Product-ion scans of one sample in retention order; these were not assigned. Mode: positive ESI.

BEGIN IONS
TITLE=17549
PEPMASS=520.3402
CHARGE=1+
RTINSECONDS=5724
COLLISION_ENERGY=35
184.0502 16
502.4144 100
END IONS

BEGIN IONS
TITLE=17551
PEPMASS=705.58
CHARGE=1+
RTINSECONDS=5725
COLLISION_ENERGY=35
277.9024 11
291.0799 6
409.1572 41
484.2325 11
485.3200 13
504.0182 21
515.3825 5
522.7489 19
557.9476 19
563.4143 11
564.0147 6
564.7064 6
627.7732 9
649.5438 7
661.0592 17
686.5353 100
687.5145 80
688.4714 25
END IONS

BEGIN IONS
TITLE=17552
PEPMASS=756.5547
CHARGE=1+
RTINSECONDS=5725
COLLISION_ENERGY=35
334.1678 46
335.0691 9
392.3026 23
444.9475 10
528.1979 56
614.7436 68
615.5869 27
682.4049 36
689.3340 40
695.8291 22
705.8607 70
737.9665 45
738.9389 100
END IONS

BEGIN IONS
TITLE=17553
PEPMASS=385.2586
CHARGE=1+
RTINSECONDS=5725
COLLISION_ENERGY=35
174.9897 17
211.1598 8
229.1765 7
285.2852 100
END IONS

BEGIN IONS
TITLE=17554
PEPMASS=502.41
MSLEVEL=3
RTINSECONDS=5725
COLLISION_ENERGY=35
264.4195 4
280.2284 4
307.3321 3
443.2506 100
END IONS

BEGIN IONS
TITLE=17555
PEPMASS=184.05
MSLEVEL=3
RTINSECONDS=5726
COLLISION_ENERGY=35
59.9553 3
86.0467 100
104.0434 3
124.9317 30
165.9887 28
END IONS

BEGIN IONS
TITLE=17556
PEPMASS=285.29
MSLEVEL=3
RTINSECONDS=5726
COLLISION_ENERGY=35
84.9739 12
89.0327 5
94.9865 42
96.9553 23
98.6326 9
103.0832 8
109.0066 38
111.0452 12
121.0819 2
122.8764 32
136.9522 22
145.2795 2
151.2068 12
163.1253 4
191.3613 7
193.2448 22
211.0275 100
229.1457 67
END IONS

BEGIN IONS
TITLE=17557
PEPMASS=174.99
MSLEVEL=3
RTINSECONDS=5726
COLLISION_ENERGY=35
75.0101 61
100.9320 100
156.8205 80
END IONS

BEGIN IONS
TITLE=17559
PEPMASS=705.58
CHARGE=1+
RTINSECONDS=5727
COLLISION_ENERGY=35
201.0646 3
278.2126 4
353.2856 2
402.8651 3
517.5432 4
521.5078 5
563.5458 26
564.5441 23
566.1528 2
579.6324 2
627.5836 8
628.7305 3
660.4793 3
661.1839 4
677.3001 3
686.5127 100
687.5112 43
END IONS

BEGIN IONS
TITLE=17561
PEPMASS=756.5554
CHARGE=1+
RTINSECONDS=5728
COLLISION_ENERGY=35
293.3174 35
357.3343 59
411.4784 22
429.3304 21
473.4575 32
478.7795 59
492.4747 10
500.6979 9
573.1172 9
579.1816 12
580.5880 17
612.9199 12
614.4075 100
615.6666 82
629.1799 12
639.3925 17
655.3759 18
670.2159 38
700.2401 10
721.4432 12
738.5673 18
END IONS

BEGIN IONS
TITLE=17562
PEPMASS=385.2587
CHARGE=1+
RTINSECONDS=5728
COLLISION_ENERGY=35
174.9516 13
211.0679 5
229.2729 5
285.2225 100
END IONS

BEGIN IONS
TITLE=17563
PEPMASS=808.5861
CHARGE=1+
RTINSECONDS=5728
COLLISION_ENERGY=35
257.0126 15
337.3998 18
338.1562 48
347.2959 23
369.3511 17
458.6685 51
463.5592 100
469.0757 82
479.5367 33
498.2933 49
521.5065 42
522.6097 43
523.5412 76
526.2880 21
544.2296 20
547.4062 18
552.6189 23
561.5029 30
577.7353 38
601.3793 21
637.4817 42
639.3881 43
655.5271 30
668.1342 18
718.4107 32
720.5078 93
748.7964 70
764.9045 50
772.3333 15
773.7177 20
789.9914 41
790.8237 41
END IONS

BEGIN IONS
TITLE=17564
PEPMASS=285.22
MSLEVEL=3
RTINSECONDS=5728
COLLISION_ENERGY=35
80.9898 13
88.9989 2
94.8469 58
96.0618 3
97.0535 40
98.9453 4
109.0260 40
111.0251 17
112.7913 3
117.0004 3
121.0516 9
122.9791 36
134.9229 7
137.0508 18
139.0792 11
150.9352 23
192.7763 5
193.3882 9
209.1856 12
211.1328 79
229.2898 100
237.9533 8
267.5635 3
END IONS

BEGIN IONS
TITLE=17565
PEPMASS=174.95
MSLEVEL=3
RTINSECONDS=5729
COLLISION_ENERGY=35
57.0015 11
74.7924 51
100.9267 77
156.9161 100
END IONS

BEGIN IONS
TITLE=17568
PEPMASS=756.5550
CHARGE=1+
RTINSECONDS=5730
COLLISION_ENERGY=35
263.9395 10
418.2870 10
471.2598 7
477.4954 20
478.7682 13
496.5069 49
522.4307 32
555.8517 20
573.3007 9
576.6170 8
591.6510 10
598.3299 6
614.3719 100
615.3876 33
659.5823 8
671.6227 18
689.4830 19
697.5598 8
737.8327 12
END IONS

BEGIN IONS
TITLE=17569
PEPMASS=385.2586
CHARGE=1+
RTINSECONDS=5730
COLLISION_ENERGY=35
175.0950 14
211.0661 5
229.2779 4
285.2915 100
END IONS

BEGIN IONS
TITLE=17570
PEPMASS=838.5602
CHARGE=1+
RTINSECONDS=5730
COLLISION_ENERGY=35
526.5809 2
537.0573 2
653.4936 100
740.8998 2
820.4142 5
END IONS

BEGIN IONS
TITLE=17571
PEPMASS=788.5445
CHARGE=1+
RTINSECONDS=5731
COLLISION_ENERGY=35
269.1010 3
381.3939 3
387.8446 4
491.3287 8
579.8369 3
603.6426 21
605.0250 51
605.6991 100
619.2979 2
691.6755 3
702.7765 4
754.3878 3
763.3129 3
771.5941 4
772.5865 2
END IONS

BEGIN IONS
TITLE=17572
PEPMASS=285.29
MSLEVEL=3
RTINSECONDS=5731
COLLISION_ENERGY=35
80.9836 8
84.9406 18
88.9031 9
94.9176 61
96.9083 28
99.2028 3
107.0541 8
108.9539 94
110.9636 18
116.9827 4
120.9727 3
122.9690 47
126.8783 12
134.9399 5
136.9342 56
142.9790 4
151.2645 10
159.1365 18
173.0922 7
191.1386 9
193.0066 23
209.3284 22
211.0549 77
219.3442 7
229.1984 100
267.1698 9
END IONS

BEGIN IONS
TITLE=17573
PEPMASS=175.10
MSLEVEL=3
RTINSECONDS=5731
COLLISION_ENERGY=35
56.8140 21
74.9158 44
100.9720 100
128.8923 9
156.9907 99
END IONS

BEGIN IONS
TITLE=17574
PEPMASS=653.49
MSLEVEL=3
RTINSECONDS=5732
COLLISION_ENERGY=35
199.2501 14
201.0294 22
209.2545 18
213.2456 36
221.0242 13
227.4784 100
239.2000 28
243.1690 25
262.8753 32
267.1188 11
341.2622 94
369.3348 26
543.4999 9
548.6522 7
END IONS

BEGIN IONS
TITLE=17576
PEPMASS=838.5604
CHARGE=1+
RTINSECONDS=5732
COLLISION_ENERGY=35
369.3170 2
653.5824 100
740.5991 3
803.6998 2
END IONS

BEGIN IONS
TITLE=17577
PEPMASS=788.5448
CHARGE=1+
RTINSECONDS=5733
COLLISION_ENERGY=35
345.3271 2
418.2419 3
577.4600 3
603.5545 30
604.7403 33
605.6560 100
610.4787 2
628.7496 2
654.2925 2
692.4512 5
731.3608 5
772.5440 15
773.5298 6
END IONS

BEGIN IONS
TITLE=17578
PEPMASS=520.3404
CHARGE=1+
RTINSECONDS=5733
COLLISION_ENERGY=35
184.1019 30
502.4268 95
503.4322 100
END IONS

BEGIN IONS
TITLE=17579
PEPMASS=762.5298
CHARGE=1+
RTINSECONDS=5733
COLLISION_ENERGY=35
344.0511 2
388.3385 4
406.2574 3
419.2283 3
577.5374 100
578.2077 3
610.3621 3
618.5173 7
644.4988 5
664.3078 3
707.1646 3
718.4160 2
734.1730 6
744.0648 4
745.1213 23
END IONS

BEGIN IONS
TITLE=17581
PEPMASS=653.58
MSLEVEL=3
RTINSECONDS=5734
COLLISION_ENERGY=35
195.0160 19
199.0278 100
225.3443 32
237.3267 92
239.6859 59
261.2555 55
313.1525 26
327.2885 87
341.4471 35
351.2364 46
463.6113 37
END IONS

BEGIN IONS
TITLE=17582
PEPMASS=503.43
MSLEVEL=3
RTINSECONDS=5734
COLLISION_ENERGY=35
176.3967 9
280.4338 20
308.4163 8
378.3950 3
427.2106 4
443.4011 22
444.4023 100
END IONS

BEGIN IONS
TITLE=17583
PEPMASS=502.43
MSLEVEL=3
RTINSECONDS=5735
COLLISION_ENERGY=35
159.6753 5
191.2529 15
229.7970 4
280.4400 14
289.4246 4
307.2462 4
310.0716 8
443.3614 100
444.3049 79
END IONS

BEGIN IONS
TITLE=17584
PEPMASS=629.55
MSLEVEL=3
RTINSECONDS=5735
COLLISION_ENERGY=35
187.2619 59
227.0909 51
263.4260 27
271.3774 58
273.3831 19
304.4240 35
317.4759 46
341.2660 100
345.3372 25
410.9737 56
460.0743 57
END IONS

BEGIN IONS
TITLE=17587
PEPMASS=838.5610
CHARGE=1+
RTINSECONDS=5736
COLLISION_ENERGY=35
653.5396 100
740.6716 4
END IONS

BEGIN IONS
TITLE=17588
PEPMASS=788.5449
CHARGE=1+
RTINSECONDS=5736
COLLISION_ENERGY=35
488.4523 3
549.8478 2
603.5001 13
604.6077 37
605.6362 100
690.3564 3
744.9026 2
771.4714 2
772.5283 3
773.2806 4
END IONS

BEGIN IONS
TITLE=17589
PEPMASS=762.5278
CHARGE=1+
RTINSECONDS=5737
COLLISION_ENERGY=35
577.5703 100
718.5676 2
744.2742 6
745.3240 7
END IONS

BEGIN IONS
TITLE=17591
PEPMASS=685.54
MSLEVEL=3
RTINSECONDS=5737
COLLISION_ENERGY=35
441.5461 36
502.8105 100
641.4533 21
END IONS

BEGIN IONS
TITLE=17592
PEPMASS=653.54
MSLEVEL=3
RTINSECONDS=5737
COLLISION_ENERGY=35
213.3170 100
241.2056 30
249.2040 80
269.6255 51
315.3204 24
328.5512 51
341.2223 44
463.3162 63
END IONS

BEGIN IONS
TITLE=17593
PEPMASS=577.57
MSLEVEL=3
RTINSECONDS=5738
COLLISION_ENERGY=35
239.1670 30
257.4022 35
265.5592 64
267.3677 23
399.6650 100
END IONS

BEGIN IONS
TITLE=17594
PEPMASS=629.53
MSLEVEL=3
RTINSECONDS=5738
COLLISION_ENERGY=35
189.1775 81
217.6202 33
228.9664 47
239.1966 64
261.5174 65
299.4189 28
311.1319 77
341.3347 67
343.5895 100
345.2599 65
515.7308 95
555.6709 73
END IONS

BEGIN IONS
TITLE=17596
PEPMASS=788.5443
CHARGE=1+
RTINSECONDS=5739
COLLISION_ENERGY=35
603.4862 100
END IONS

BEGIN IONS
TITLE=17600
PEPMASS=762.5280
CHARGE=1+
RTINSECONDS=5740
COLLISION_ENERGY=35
237.2216 2
413.6580 2
506.3701 3
522.1298 3
534.5920 2
577.5236 100
589.6304 2
639.0891 5
644.3181 4
688.2181 3
715.6434 2
744.6218 8
END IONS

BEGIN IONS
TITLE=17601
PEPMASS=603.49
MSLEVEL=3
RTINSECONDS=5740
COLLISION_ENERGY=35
181.1799 8
191.0357 16
213.3475 19
245.2756 16
257.5965 9
263.3812 35
265.2430 100
267.0160 31
318.9672 19
319.5920 27
415.7682 9
529.5808 38
547.2825 26
END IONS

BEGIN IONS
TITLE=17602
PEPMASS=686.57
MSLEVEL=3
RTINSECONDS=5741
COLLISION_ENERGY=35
264.3344 18
353.1478 16
406.3835 68
492.7122 33
502.4385 26
503.4324 94
520.1371 38
588.8217 100
626.3521 58
627.5646 85
END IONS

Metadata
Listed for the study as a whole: food metagenome, blank sample
Mass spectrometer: LTQ-FT (Thermo Fisher Scientific)
Sample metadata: food: Bread; organism: food metagenome
Data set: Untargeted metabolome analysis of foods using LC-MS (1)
